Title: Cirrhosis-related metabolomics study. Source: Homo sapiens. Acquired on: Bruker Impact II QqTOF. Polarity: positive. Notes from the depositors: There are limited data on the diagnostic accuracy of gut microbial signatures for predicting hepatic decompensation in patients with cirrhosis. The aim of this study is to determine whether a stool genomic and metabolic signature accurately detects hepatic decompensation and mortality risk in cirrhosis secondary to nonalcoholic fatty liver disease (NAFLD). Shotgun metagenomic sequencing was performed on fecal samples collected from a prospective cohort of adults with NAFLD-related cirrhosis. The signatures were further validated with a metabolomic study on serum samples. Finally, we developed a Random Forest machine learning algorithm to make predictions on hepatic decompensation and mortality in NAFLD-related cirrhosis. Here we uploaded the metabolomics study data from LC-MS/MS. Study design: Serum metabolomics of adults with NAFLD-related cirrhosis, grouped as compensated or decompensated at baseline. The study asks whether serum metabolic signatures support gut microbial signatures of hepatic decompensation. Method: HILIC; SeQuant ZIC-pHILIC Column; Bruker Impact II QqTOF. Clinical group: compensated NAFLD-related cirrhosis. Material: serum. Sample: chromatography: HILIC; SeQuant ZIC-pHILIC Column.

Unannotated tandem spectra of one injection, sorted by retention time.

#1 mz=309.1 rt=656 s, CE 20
81.0 = 18; 84.0 = 18; 97.0 = 58; 130.1 = 72; 192.1 = 17; 208.1 = 29; 225.1 = 30; 273.1 = 100; 291.1 = 52; 292.1 = 23; 309.1 = 36

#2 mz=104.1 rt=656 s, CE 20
104.1 = 100

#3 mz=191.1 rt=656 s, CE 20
74.0 = 100

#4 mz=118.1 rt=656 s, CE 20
72.1 = 22; 118.1 = 100

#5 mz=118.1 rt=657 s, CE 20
72.1 = 52; 118.1 = 100

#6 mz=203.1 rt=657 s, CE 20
85.0 = 100; 101.0 = 67; 119.0 = 89

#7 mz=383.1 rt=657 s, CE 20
203.1 = 100

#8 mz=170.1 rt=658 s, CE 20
83.1 = 18; 96.1 = 18; 109.1 = 18; 124.1 = 100; 125.1 = 10; 170.1 = 22

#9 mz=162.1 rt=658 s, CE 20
162.1 = 100

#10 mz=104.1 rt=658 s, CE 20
104.1 = 100

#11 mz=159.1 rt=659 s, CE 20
99.0 = 100

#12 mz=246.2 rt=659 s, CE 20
88.1 = 31; 246.2 = 100

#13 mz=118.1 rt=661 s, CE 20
118.1 = 100

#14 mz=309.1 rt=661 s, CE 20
84.0 = 32; 97.0 = 85; 130.1 = 85; 208.1 = 44; 225.1 = 52; 273.1 = 100; 291.1 = 75; 309.1 = 61

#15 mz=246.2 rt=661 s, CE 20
88.1 = 34; 228.2 = 26; 246.2 = 100

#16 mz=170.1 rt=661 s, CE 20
83.1 = 18; 95.1 = 13; 96.1 = 21; 97.1 = 12; 109.1 = 24; 124.1 = 100; 170.1 = 18

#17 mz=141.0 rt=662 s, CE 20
101.0 = 100

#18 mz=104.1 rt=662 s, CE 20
104.1 = 100

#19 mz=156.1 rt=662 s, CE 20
99.0 = 94; 110.1 = 100

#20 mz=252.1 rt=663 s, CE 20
90.1 = 51; 102.1 = 46; 216.1 = 61; 234.1 = 100

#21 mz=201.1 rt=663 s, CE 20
85.0 = 64; 99.0 = 100; 101.0 = 87; 119.0 = 95; 137.0 = 53

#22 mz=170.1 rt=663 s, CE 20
83.1 = 21; 96.1 = 18; 109.1 = 12; 124.1 = 100; 170.1 = 26

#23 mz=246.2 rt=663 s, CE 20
246.2 = 100

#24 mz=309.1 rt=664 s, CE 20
81.0 = 24; 97.0 = 78; 130.1 = 78; 208.1 = 32; 225.1 = 36; 273.1 = 100; 291.1 = 80; 309.1 = 32

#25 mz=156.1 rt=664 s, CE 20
99.0 = 45; 110.1 = 100; 117.0 = 28

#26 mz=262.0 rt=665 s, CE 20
99.0 = 100; 101.0 = 60; 119.0 = 50; 136.1 = 95; 159.1 = 50; 216.0 = 53

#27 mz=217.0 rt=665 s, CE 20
99.0 = 100; 117.0 = 21

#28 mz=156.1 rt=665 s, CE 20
99.0 = 71; 110.1 = 100; 117.0 = 29

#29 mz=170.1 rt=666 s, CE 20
83.1 = 24; 96.1 = 31; 109.1 = 21; 124.1 = 100; 170.1 = 15

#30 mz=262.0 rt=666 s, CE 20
99.0 = 100; 101.0 = 56; 119.0 = 62; 136.1 = 79; 159.1 = 87; 216.0 = 69

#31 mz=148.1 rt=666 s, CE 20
84.0 = 100; 102.1 = 22; 130.1 = 16

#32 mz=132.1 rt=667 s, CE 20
74.0 = 100; 88.0 = 60

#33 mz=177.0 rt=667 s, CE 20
118.1 = 100

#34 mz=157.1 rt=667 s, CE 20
83.1 = 26; 99.0 = 57; 110.1 = 100; 117.0 = 27

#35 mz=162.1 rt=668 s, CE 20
162.1 = 100

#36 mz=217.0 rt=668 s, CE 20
99.0 = 100; 117.0 = 34

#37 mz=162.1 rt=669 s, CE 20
103.0 = 42; 162.1 = 100

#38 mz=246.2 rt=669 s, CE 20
70.1 = 25; 81.1 = 20; 88.1 = 26; 246.2 = 100

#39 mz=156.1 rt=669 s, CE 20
99.0 = 34; 110.1 = 100

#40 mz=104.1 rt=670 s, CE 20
104.1 = 100
